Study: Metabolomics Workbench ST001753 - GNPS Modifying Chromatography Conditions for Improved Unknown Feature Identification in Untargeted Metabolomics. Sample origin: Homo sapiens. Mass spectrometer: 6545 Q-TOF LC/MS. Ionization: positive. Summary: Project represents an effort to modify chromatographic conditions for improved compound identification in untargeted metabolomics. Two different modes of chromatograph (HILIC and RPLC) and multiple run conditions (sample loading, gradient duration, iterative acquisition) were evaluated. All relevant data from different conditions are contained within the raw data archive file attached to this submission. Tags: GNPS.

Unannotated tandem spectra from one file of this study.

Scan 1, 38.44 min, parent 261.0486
strong (>30%): 217.9632 214.9768 243.1019 189.9656 78.0417 242.9691
medium (5-30%): 81.0683 72.9383 261.0487 59.0471 171.8748 197.0613 122.8790 218.9724 232.9929 168.8759 147.0814 246.1120 228.9953 171.9596 143.9634 233.1483

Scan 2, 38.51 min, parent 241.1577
strong (>30%): 79.0518 91.0514 117.0681 96.9570 123.0636 110.0445 153.0215 241.1557 197.1198 107.0830 57.0679 120.9273 181.0965 226.0962 129.0669 142.0756 43.0155 67.0382 67.0269 185.0863 141.0637 159.0781

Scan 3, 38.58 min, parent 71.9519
strong (>30%): 44.0498 57.0578 71.9519 42.0340 55.9347
medium (5-30%): 55.0542 55.9571
weak (<5%): 57.1780 55.4532 55.1300 44.0746 57.1122 55.7384

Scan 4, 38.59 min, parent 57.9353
strong (>30%): 57.9348
medium (5-30%): 42.0342 55.9342 43.9513
weak (<5%): 43.0406 43.4694 42.0573

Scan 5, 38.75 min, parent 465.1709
strong (>30%): 465.1663 289.1411 270.2406 227.1546 159.0271 152.1067 271.2013 447.1814 448.1696 177.0546
medium (5-30%): 354.1420 385.1526 181.1225 178.1658 426.2255 266.0688 187.0001 295.1298 393.2042 104.1047 387.1510 289.0438

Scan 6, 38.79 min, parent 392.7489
strong (>30%): 45.0348 133.0838
medium (5-30%): 347.3199 123.0783 95.0832 377.1632 107.0507 305.9863 160.1162 100.1134 121.0502 80.0543 79.0561 375.2039 89.0618 378.6721 99.0444 101.0217 256.7863 179.0838 251.1394 70.0631

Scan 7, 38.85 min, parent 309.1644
strong (>30%): 309.1627 55.0530 105.9709 95.0845 213.1207 144.0950
medium (5-30%): 219.8866 55.0179 208.0335 43.0560 211.0606 72.0812 123.1131 165.0507 160.9797 183.0568 109.1002 113.0618 97.1019 153.0540 135.9947 207.0878

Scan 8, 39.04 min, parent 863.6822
strong (>30%): 863.6873
weak (<5%): 510.7346 859.6885 56.0506 715.0407 121.0508 86.0955 714.6849 818.7487 859.9431 617.2697 845.7597 666.8148 859.4123 845.4359 419.2399 855.8087 842.7001 551.2959 852.6823 629.8729 846.1242

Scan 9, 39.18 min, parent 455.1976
strong (>30%): 279.1562
medium (5-30%): 86.0956 267.1155 307.1864 110.0706 209.0768 153.0503 325.1637 55.0556 120.0827 225.0713
weak (<5%): 175.1163 304.2027 126.0376 129.1027 164.9605 353.1923 229.0448 177.0834 169.0901 326.0803 261.1021

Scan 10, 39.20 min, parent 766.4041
strong (>30%): 766.4037
medium (5-30%): 72.0799 743.8194 749.1870 721.0992 629.2740 697.3376 758.5028 594.5786 104.1062 673.2364 756.5479 749.2700 145.0595 130.1571 617.5574 743.3196 687.3551 707.4171 748.3914 316.6802 557.8801

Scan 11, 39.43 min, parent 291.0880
strong (>30%): 245.0788 185.0247 128.9594 187.0377 166.0857
medium (5-30%): 149.0235 135.0799 114.9817 101.1163 203.1032 133.0989 185.0053 259.9166 228.8927 216.0664 199.0391 128.1189 121.0631 189.0176 123.0426 82.9571 218.8604

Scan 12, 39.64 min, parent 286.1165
strong (>30%): 164.8711 85.0273 184.8614
medium (5-30%): 163.8748 69.0712 179.0367 223.0674 184.0171 139.0385 168.8654 143.0824 223.0893 226.0798 110.0589 137.0923 237.9965 171.0058 197.8990 102.0365 72.9364 93.0525 201.0504

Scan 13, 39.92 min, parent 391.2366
strong (>30%): 125.0577 376.0992 280.1251 283.1561 207.0889 149.0187 81.0689 133.0994 346.0614 299.1101 373.1992 373.1268 70.0635 348.0746 182.0578 95.0521 350.0370 374.1138 356.1854 146.0615 235.1268 199.1078

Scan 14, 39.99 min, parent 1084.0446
strong (>30%): 1084.0393
weak (<5%): 886.9266 419.2407 887.4299

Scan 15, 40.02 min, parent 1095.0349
strong (>30%): 1095.0281
weak (<5%): 954.7029 955.2173 324.9300 954.9553 998.4952 1072.9873 881.6861 954.2089 881.4352 1092.9401 881.9282 955.4678 225.1819 882.1978 1008.7545 967.9576 982.1754 930.4021

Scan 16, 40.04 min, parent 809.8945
strong (>30%): 809.8904
medium (5-30%): 169.1289 791.9252 768.9460
weak (<5%): 713.3217 791.7648 794.9640 805.8711 284.1630 806.7851 800.8792 786.0896 655.8273 777.3039 766.9534 766.6311 781.5890 771.1282 806.9969 794.1665 779.1796 341.0578

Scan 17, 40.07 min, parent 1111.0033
strong (>30%): 1110.9958
medium (5-30%): 978.1537 462.2045 397.0307 988.7292 1101.9790
weak (<5%): 909.8560 1064.2068 1083.2648 1095.6663 992.6558 911.6367 406.2492 1056.7144 1106.9855 87.0786 917.3192 979.9178 996.2318 1084.0341 935.6401 885.3404

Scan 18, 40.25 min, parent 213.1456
strong (>30%): 152.8621 84.9371 168.9156 97.0997 70.0638 70.0721 43.0539 56.9659 155.0605
medium (5-30%): 186.0900 185.0591 128.0615 81.9525 61.0386 121.0971 168.9587 97.1200 152.9142
weak (<5%): 84.9682

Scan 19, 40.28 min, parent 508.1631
strong (>30%): 193.9198 154.9902 194.9212 195.9177 155.9919 114.9626 113.9626
medium (5-30%): 407.0995 332.2342 426.1074 328.1427 333.1277 70.0635 256.2151 329.0872 255.2095 427.1472 359.8584 86.0969 136.1199 363.6840 111.0830

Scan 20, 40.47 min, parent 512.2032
strong (>30%): 512.1993 484.2069
medium (5-30%): 424.1816 485.2055 43.0190 494.1889 123.0411 378.1547 494.2980 414.8067 213.1008 272.1961 255.0748 191.0626 217.1187 447.0802 304.9887 244.1622 286.0646 385.8523 510.2276 353.1655

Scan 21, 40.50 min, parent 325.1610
strong (>30%): 55.0545 87.0447 189.0310 149.0939 119.0849 95.0863 273.1697 123.0423 151.1134 128.0520 139.0337 167.0490 187.1086 172.8616 263.0723 325.1573 235.1231 245.8397 101.0574 277.8448 113.9630 100.9679

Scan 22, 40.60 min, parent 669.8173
strong (>30%): 539.2655 539.7727 70.0645 261.0896 540.2718
medium (5-30%): 233.0945 173.0913 183.1499 104.0529 188.0717 496.2365 87.0990 650.6114 326.0602 669.8123 159.0895 344.1364 468.7338 440.6919 627.6347 122.0879 263.0909

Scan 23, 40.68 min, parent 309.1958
strong (>30%): 83.0852 181.1228 162.0187 123.0806 95.0850 268.0660 148.9894 253.1298 101.0596 121.0989 93.0694 133.1023 105.0673 109.0662 268.0888 255.1756 219.1099 70.0667 187.1512 227.1750 273.1967 43.0541

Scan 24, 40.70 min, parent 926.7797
strong (>30%): 926.7697 832.2017 841.5435 835.8427 833.5997 921.7368 728.8937 204.0864 863.0678 367.2022 839.3837
medium (5-30%): 878.0837 868.6689 886.3130 294.1074 370.1219 863.4200 846.7764 843.5763 155.0768 892.7664 860.5809

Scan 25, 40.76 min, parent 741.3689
strong (>30%): 360.1939 741.3578
medium (5-30%): 721.8830 175.1184 723.3630 447.2268 705.0225 731.9600 705.8434 682.3331 705.9428 138.0629 229.0966 56.0500 685.0297 708.3180 725.6387 110.0723 604.3041 529.2079 730.3347 449.2062

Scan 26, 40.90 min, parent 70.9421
strong (>30%): 70.9404 53.9393 55.9343 43.0171 43.0547
medium (5-30%): 41.0376 45.9449

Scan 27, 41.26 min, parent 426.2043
strong (>30%): 352.1718
medium (5-30%): 191.0869 190.0863 355.1821 351.2280 266.1567 87.0789 285.8589 138.0670 381.1230 228.0549 311.1860 234.0160 183.0283 130.0683 295.1427 315.1290 398.1453 348.1982 352.3361 223.0714 351.1599

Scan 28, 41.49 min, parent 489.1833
strong (>30%): 313.1099 295.0960 433.1905 329.1527
medium (5-30%): 313.2149 295.2028 319.1602 277.0902 157.1408 115.9587 200.9926 159.1179 331.2234 434.1788 309.2193 193.9179 361.1280 86.0948 296.1012 97.0621 356.9759 368.1274

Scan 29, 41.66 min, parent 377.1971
strong (>30%): 101.1159 166.0621 377.1956 315.1516 115.9606 88.0404 237.1448 236.8681 108.0501 108.9806 279.1153 253.1567 253.0878 160.9477 264.1001 344.8623 189.1570
medium (5-30%): 313.1396 157.9951 285.0894 277.1014 341.1719

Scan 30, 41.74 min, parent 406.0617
strong (>30%): 167.9741 116.9634 123.9834 239.0728 113.9631 275.9226 187.9443 225.0878 160.9511 126.9456
medium (5-30%): 273.0770 84.0428 183.9662 72.9341 296.0888 231.0778 139.9782 280.0831 46.0655 182.0891 221.1229 122.9885

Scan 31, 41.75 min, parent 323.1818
strong (>30%): 279.1880 149.0233 323.1818 279.0927 72.0799 150.0244 287.1546 265.0505 109.1027 102.0887 269.1865 219.1739 264.9840
medium (5-30%): 130.0596 79.0527 191.0477 123.0791 85.1023 139.0038 321.1775 204.9931 227.0692

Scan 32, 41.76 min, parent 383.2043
strong (>30%): 383.2061 141.9723 295.1891 153.0504 309.9716 88.0417 111.1178 299.1633 137.0959 46.0669 237.0766 365.1223 220.0435 234.1146 177.0852 321.1952 324.1061 148.0838
medium (5-30%): 164.8728 275.1025 291.0580 93.0708

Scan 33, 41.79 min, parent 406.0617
strong (>30%): 123.9836 113.9639 280.1018 239.0706 187.9448
medium (5-30%): 167.9729 296.0898 116.9640 183.9668 162.1029 313.1345 144.9589 226.0905 273.0768 252.0322 166.1365 353.1711 180.0771 97.9686 389.1885 72.9360 275.9260

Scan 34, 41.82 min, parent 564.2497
strong (>30%): 389.2291
medium (5-30%): 388.2130 352.1050 125.1178 325.0669 86.0946
weak (<5%): 384.0901 371.2280 199.0175 70.0657 234.9640 168.1363 468.7848 564.2476 192.0598 56.0511 388.1251 550.7589 307.1327 264.1649 346.1510 123.1136

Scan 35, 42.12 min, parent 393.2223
strong (>30%): 393.2176
medium (5-30%): 43.0549 255.0775 110.0723 121.1008 203.0438 41.0392 86.0957 295.0096 98.0956 142.0970 348.1658 375.2123 347.2466 204.0426 293.1314 376.1492 140.0038 85.0655 95.0464 166.0691 195.1264

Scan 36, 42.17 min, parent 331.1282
strong (>30%): 125.0707 83.0476 67.0544 98.9834 316.1569 280.8061 295.2063 149.0927 159.1171 271.1036 239.1138 242.0769 115.9583 135.0824 107.0856 123.1152 135.0676 269.1230 82.9646 214.9973 97.1028 43.0541

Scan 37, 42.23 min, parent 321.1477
strong (>30%): 57.0727 219.1324 263.1611 95.0685 214.0138 257.0818 145.0302 263.0340 276.1602 128.9639 120.9637 164.0234 198.8612 138.9814 79.0561 261.1502 185.0083 166.8691 169.8742 127.9543 303.1312 113.0577

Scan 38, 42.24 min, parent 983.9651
strong (>30%): 983.9626
medium (5-30%): 974.9583 975.4500
weak (<5%): 974.4547 893.6570 968.9530 969.4592 790.3749 944.1537 935.2044 974.8940 888.4387 834.3815 975.9550 900.6435 858.6855 747.3009 899.3241 975.6550 975.9982 684.7668 921.0630

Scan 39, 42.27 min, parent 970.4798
strong (>30%): 970.4765
medium (5-30%): 952.1932 314.0780 843.5870 961.4613 858.1898 858.1526 957.4883 961.4982 858.4274 846.2963 430.1114 937.4597 863.7026 858.1183 852.1306 955.7761 905.2463 858.9477 554.2702 891.6298 960.9891

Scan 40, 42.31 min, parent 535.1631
strong (>30%): 419.1492 535.1626 447.1446 287.1954
medium (5-30%): 431.1494 339.1026 348.9802 191.1374 385.1632 280.2017 433.1214 459.1460 415.1965 449.1667 433.1909 179.1060 230.9537 202.9633 212.9433 147.0766 188.0680 155.0656

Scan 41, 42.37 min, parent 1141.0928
strong (>30%): 956.9971 957.5015
medium (5-30%): 957.9973 946.5175 946.0045 1067.4863 993.6805 1066.9630 863.9348 864.6934 612.1464
weak (<5%): 917.5532 947.5182 947.0033 328.2310 956.8644 994.6591 993.0500 1141.0923 1018.2175 876.9114 899.4106

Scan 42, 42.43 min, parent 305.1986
strong (>30%): 180.1004 121.0639 81.0691 269.1885 135.1161 123.0792
medium (5-30%): 220.1734 166.0825 125.0958 164.8719 109.0985 168.0981 213.1260 163.1120 147.1159 141.0170 55.0536 218.1093 175.1120 219.1113 222.1381 134.1012

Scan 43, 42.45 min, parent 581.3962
strong (>30%): 293.1847 311.1938
medium (5-30%): 482.4624 70.0636 501.7654 532.0281 531.9487 271.2029 125.0584 221.1180 538.3183 479.7296 160.0946 415.2043 147.1099 554.0280 493.2199 280.1246 312.0651 577.3036 549.1064
weak (<5%): 323.1026

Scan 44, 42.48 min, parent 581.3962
strong (>30%): 311.1945 293.1847
medium (5-30%): 70.0663 450.6864 359.1537 529.1066 522.0784 564.0093 441.7525 405.0964 437.2119 253.0622 449.1924 405.2605 519.1417 457.1679 429.9310 554.3869 550.0450 272.2102 390.1780 104.0521

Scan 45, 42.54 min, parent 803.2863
strong (>30%): 262.8856 533.0829
medium (5-30%): 271.2047 803.2798 792.8890 436.1487 655.7089 274.0897 618.7495 571.2598 476.1120 435.1132 539.7662 696.9234 741.0491 615.2358 622.7424 253.1953 633.2511 384.8266
weak (<5%): 164.9219 294.1899

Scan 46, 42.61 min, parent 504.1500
strong (>30%): 343.1340 423.0908 193.9187 113.9634
medium (5-30%): 422.0946 154.9892 234.9450 328.1818
weak (<5%): 161.9711 325.1268 270.1968 341.1346 253.1935 338.1182 90.0541 342.1358 384.1533 232.9501 112.9678 191.9233 235.0448 107.0478

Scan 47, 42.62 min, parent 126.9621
strong (>30%): 57.9354
medium (5-30%): 53.9393 85.0512 81.0709 64.9520 85.9378 54.9476 70.9425 98.9603 46.9872
weak (<5%): 43.0288 91.0554 58.9409

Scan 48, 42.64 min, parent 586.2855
strong (>30%): 586.2815 410.2486
medium (5-30%): 109.0641 70.0658 411.2596 142.9366 175.1171 208.1050 522.0073 293.1847 255.1723 233.1176 533.2285 259.1497 361.2357 437.0338 197.1055 160.1182 410.0965
weak (<5%): 223.0655 357.2166 523.6896

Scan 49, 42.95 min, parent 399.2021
strong (>30%): 89.0342 72.0807 197.0752 97.0628 355.1374 147.1167 267.0925 160.0377 251.1228 253.1442 81.0307 242.8659 101.0219 95.0824 135.0426 249.0275 71.0826 59.0476 195.0959 139.0723 112.0428 267.9348

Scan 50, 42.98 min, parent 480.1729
strong (>30%): 407.1186
medium (5-30%): 164.9184 177.9440 347.7338 449.1246 149.0905 136.9172 58.0431 282.0730 159.1133 234.1734 408.1143 416.8069 452.2132 115.9584 194.0803 371.1185 179.1054 407.2282 378.2599 176.1215 142.9366

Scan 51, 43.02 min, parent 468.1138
strong (>30%): 329.1175 327.0982 427.0882 207.0064
medium (5-30%): 127.1106 314.0909 100.1101 109.0628 117.9554 95.0847 414.2499 314.0682 299.2348 451.2364 388.1195 287.0761 299.1329 431.0775 349.1145 184.0704 161.0475 119.9548

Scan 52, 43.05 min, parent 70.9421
strong (>30%): 53.9386 70.9418 40.9694
medium (5-30%): 56.0483 41.0375

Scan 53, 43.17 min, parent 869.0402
strong (>30%): 869.0403 344.1789 585.2617 457.2630 585.7634
medium (5-30%): 86.0960 215.1362 429.2697 662.2490 718.7933 719.2882 796.5796 345.1795 458.2607 717.2709 704.7993 696.7678 719.7934 718.3008 187.1426 682.7758 326.1683

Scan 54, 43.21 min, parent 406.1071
strong (>30%): 374.0760 327.1529 373.0661 406.1062 404.0899
medium (5-30%): 85.0271 392.0793 359.0520 253.9814 125.0564 203.1416 136.9191 290.0493 362.0786 150.9708 236.9803 346.0809 266.0249 109.0997 305.0943 388.2785 237.0702

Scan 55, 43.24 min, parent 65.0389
strong (>30%): 64.9282

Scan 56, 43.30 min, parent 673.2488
strong (>30%): 641.2176 673.2429 86.0957
medium (5-30%): 631.4892 263.1306 364.1867 433.7506 664.3188 586.3266 495.9077 320.2003 642.2260 565.0813 356.0091 344.1798 400.9723 404.6821 348.0952 642.1232 431.1372 543.2687 409.0834

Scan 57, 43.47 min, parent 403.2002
strong (>30%): 331.2050 339.1808 81.0690 185.0238 173.0939 230.9362 258.8932 253.1932 399.0580 323.1801 341.2065 201.0028
medium (5-30%): 218.1272 293.1327 353.0625 90.9765 257.0118 192.1338 227.0007 338.9350 324.7997 299.9754

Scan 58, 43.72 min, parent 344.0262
strong (>30%): 261.0531 263.0517 262.0420
medium (5-30%): 260.0464 83.0104 260.9825 248.0271 194.0255 225.0720 196.0688 132.9671 222.8056 214.1077 102.1184 311.0463 136.0757 244.9175 169.9638 284.2980 131.0840 278.0526 263.1547

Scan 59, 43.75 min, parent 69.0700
strong (>30%): 42.0347 41.0387 40.9874
medium (5-30%): 47.9833
weak (<5%): 42.0626

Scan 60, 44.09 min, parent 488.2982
strong (>30%): 488.2984
medium (5-30%): 87.0423 221.1509 86.0976 59.9313 310.1388 142.9384 209.1023 140.9957 228.0924 123.0419 302.9886 407.1107 160.1164 395.0978 389.1079 163.0328 217.1259 451.2184 295.0975 323.1636 340.8399

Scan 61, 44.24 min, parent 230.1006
strong (>30%): 185.0950
medium (5-30%): 170.0937 170.0719
weak (<5%): 121.0644 85.0639 146.0049 141.0661 157.0891 155.0820 227.9788 141.9845 119.0857

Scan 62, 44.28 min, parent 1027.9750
strong (>30%): 1027.9679
medium (5-30%): 1017.9542
weak (<5%): 798.1676 1018.4734 967.5801 874.9536 357.7570 1018.9747 798.2128 799.1248 864.3674 880.3806 763.6311 784.4030 744.9299 732.5963 1015.4469 181.1077 746.9251 797.6154 847.6488 934.8143

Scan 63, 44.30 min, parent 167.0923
strong (>30%): 152.0614 165.0692
medium (5-30%): 151.0525 121.0678 141.0695
weak (<5%): 96.9365 54.9865 107.0832 82.9574 129.0708 91.0525
